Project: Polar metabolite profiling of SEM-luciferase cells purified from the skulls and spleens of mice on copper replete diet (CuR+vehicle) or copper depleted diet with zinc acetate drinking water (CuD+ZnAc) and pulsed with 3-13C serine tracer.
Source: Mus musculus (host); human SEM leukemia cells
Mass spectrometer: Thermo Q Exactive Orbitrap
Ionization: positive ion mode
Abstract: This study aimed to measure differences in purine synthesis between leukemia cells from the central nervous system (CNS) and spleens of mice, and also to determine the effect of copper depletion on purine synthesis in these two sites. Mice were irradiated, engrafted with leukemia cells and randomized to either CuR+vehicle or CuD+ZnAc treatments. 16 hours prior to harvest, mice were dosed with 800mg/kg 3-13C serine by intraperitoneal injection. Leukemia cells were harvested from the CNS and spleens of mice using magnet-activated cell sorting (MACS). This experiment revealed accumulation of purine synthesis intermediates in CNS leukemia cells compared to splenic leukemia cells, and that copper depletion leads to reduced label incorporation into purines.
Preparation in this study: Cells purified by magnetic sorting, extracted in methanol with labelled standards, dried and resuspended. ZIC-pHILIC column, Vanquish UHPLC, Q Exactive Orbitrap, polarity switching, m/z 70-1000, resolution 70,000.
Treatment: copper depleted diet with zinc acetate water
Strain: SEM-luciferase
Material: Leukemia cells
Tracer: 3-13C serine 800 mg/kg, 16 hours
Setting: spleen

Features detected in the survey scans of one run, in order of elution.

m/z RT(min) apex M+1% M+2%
107.065 8.60 5.7e5 - -
89.054 8.60 5.6e5 - -
312.080 8.60 1.2e5 - -
131.033 8.62 5.4e5 - -
512.040 8.62 3.6e5 - -
131.046 8.62 2.5e5 - -
115.050 8.62 2.4e5 - -
131.085 8.62 1.2e5 - -
79.043 8.64 4.6e5 - -
293.226 8.64 3.8e5 - -
292.957 8.64 3.2e5 - -
85.028 8.64 3.2e5 - -
511.037 8.64 2.6e5 - -
462.038 8.64 2.2e5 - -
91.713 8.64 2.2e5 - -
456.034 8.64 1.8e5 - -
346.045 8.64 1.7e5 - -
228.228 8.64 1.6e5 - -
125.107 8.64 1.3e5 - -
152.070 8.64 1.3e5 - -
293.115 8.66 5.0e5 - -
73.273 8.66 4.1e5 - -
130.044 8.66 3.1e5 - -
160.180 8.66 2.1e5 - -
78.766 8.66 1.9e5 - -
752.483 8.66 1.8e5 - -
174.127 8.66 1.7e5 - -
114.066 8.66 1.3e5 - -
118.061 8.68 5.4e5 - -
468.105 8.68 4.9e5 - -
271.069 8.68 3.7e5 - -
943.161 8.68 3.3e5 84 -
177.090 8.68 3.2e5 - -
255.040 8.68 3.0e5 - -
735.021 8.68 2.8e5 - -
168.157 8.68 2.8e5 - -
419.088 8.68 2.6e5 - -
366.281 8.68 1.8e5 - -
71.938 8.68 1.7e5 - -
349.001 8.68 1.7e5 - -
